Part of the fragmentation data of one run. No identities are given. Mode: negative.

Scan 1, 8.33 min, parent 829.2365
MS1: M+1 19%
x <- c(96.9694, 242.0794, 280.0343, 445.0879, 463.1005, 628.1380, 646.1696, 647.1844, 829.2372)
int <- c(115, 53, 999, 53, 144, 131, 280, 53, 53)

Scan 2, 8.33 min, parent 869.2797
x <- c(78.9581, 96.9652, 221.0594, 279.1580, 280.0367, 306.0395, 445.1027, 463.1096, 628.1380, 628.1732, 646.1375, 646.1696, 687.0143, 869.2822)
int <- c(52, 52, 52, 52, 864, 52, 105, 105, 52, 105, 52, 157, 105, 999)

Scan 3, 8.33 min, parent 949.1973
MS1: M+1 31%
x <- c(96.9721, 399.9877, 565.0442, 565.0709, 583.0550, 748.0819, 748.1204, 766.0751, 766.1295, 767.1061, 869.2366, 869.2615, 949.1893, 949.2110)
int <- c(71, 213, 537, 213, 378, 213, 354, 213, 999, 142, 213, 142, 860, 213)

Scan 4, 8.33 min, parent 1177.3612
x <- c(583.0347, 628.1627, 696.6606, 766.0868, 811.1889, 811.2249, 811.2449, 869.2698, 949.2369, 994.2183, 994.2847, 994.3113, 1117.3574, 1177.3562)
int <- c(50, 50, 50, 50, 50, 50, 50, 50, 50, 101, 380, 293, 50, 999)

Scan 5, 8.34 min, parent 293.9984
x <- c(67.0165, 78.9593, 85.0287, 110.9871, 111.0093, 120.0098, 154.9998, 204.0070, 223.0211)
int <- c(158, 789, 158, 473, 999, 158, 473, 158, 158)

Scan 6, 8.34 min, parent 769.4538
x <- c(111.0064, 305.0053, 402.9860, 403.0086, 725.4044, 725.4384)
int <- c(666, 333, 333, 666, 333, 999)

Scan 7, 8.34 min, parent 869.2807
x <- c(707.2104, 707.2404, 725.4157, 866.5536, 869.2734)
int <- c(14, 14, 14, 14, 999)

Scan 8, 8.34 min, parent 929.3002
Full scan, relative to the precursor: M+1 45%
x <- c(179.0569, 280.0389, 323.0991, 341.1015, 485.1555, 563.0682, 746.1381, 827.2674, 831.2328, 869.2858, 870.2679, 911.2886, 912.2983, 929.2981)
int <- c(79, 105, 79, 105, 134, 105, 79, 568, 79, 822, 105, 999, 132, 657)

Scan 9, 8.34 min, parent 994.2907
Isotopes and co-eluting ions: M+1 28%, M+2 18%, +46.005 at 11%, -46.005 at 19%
x <- c(341.1170, 413.1275, 628.1482, 628.1729, 811.2405, 812.1973, 812.2533, 869.2485, 869.2900, 870.2679, 911.2631, 929.2510, 929.2853, 994.2886)
int <- c(180, 90, 550, 271, 999, 90, 90, 271, 361, 90, 180, 90, 90, 771)

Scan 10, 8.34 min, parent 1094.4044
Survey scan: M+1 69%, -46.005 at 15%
x <- c(628.1376, 636.1465, 811.2084, 851.2389, 869.2734, 911.2334, 911.3098, 929.2981, 931.1795, 1034.2395, 1034.2756, 1035.2520, 1076.3737, 1094.4138)
int <- c(58, 58, 116, 58, 58, 58, 174, 116, 116, 116, 232, 174, 116, 999)

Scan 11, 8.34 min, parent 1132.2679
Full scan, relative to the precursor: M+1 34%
x <- c(194.9461, 280.0389, 402.9945, 748.1238, 766.1330, 928.2661, 931.1194, 931.1709, 931.1924, 931.2095, 949.1325, 949.1888, 949.2711, 1114.1980)
int <- c(174, 174, 174, 174, 348, 174, 174, 348, 348, 174, 348, 999, 348, 348)

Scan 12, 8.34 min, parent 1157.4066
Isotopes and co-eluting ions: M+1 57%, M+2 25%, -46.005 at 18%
x <- c(425.0766, 811.1884, 811.2044, 914.2857, 914.3112, 974.2704, 994.2133, 994.2797, 995.2990, 1038.2969, 1094.4370, 1097.3024, 1097.3442, 1097.3768)
int <- c(148, 74, 74, 74, 148, 148, 148, 394, 148, 222, 74, 148, 932, 999)

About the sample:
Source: Homo sapiens
Mass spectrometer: ABI Sciex 6600 TripleTOF
Run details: genotype: circLARP2 knockout; material: Cultured cells; strain: PLC/PRF/5 (PLC) hepatocellular carcinoma cell line; chromatography: HILIC; ACQUITY UPLC BEH Amide (100 x 2.1mm,1.7um)
Title: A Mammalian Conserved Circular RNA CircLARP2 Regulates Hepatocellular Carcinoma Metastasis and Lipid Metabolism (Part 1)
